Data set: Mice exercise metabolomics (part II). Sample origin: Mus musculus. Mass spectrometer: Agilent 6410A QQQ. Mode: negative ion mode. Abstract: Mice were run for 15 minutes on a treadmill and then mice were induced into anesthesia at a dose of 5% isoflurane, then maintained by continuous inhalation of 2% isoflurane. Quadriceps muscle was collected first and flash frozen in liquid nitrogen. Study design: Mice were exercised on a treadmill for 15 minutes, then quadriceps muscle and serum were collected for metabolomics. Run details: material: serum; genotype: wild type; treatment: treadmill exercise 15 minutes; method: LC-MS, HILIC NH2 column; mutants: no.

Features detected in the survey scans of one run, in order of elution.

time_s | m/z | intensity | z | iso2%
1028 | 308.827 | 9.0e2 | - | -
1029 | 642.701 | 8.8e2 | - | -
1030 | 640.701 | 1.9e3 | - | -
1031 | 230.914 | 1.3e3 | - | -
1032 | 291.031 | 2.7e3 | - | -
1032 | 154.935 | 2.5e3 | - | -
1032 | 442.769 | 1.4e3 | - | -
1033 | 470.812 | 2.2e3 | - | -
1033 | 316.876 | 8.5e2 | - | -
1034 | 175.948 | 1.4e3 | - | -
1035 | 156.935 | 2.3e3 | - | -
1035 | 624.727 | 1.4e3 | - | -
1036 | 586.770 | 3.1e3 | - | -
1036 | 488.793 | 2.7e3 | - | -
1037 | 312.876 | 2.7e3 | - | -
1037 | 490.764 | 1.3e3 | - | -
1037 | 212.903 | 1.2e3 | - | -
1037 | 178.885 | 9.5e2 | - | -
1037 | 740.681 | 8.6e2 | - | -
1038 | 350.827 | 2.8e3 | - | -
1038 | 156.989 | 1.0e3 | - | -
1039 | 158.927 | 3.0e3 | - | -
1039 | 820.678 | 1.2e3 | - | -
1040 | 822.650 | 1.7e3 | - | -
1040 | 590.737 | 9.4e2 | - | -
1041 | 550.782 | 3.0e3 | - | -
1041 | 738.678 | 2.0e3 | - | -
1041 | 196.939 | 1.4e3 | - | -
1041 | 776.636 | 9.9e2 | - | -
1042 | 372.836 | 2.7e3 | - | -
1042 | 684.746 | 2.5e3 | - | -
1042 | 508.768 | 2.1e3 | - | -
1042 | 702.720 | 1.9e3 | - | -
1042 | 115.077 | 8.7e2 | - | -
1043 | 316.878 | 1.3e3 | - | -
1043 | 436.823 | 1.2e3 | - | -
1043 | 178.887 | 1.1e3 | - | -
1043 | 336.885 | 1.0e3 | - | -
1044 | 414.847 | 3.1e3 | - | -
1044 | 468.811 | 2.7e3 | - | -
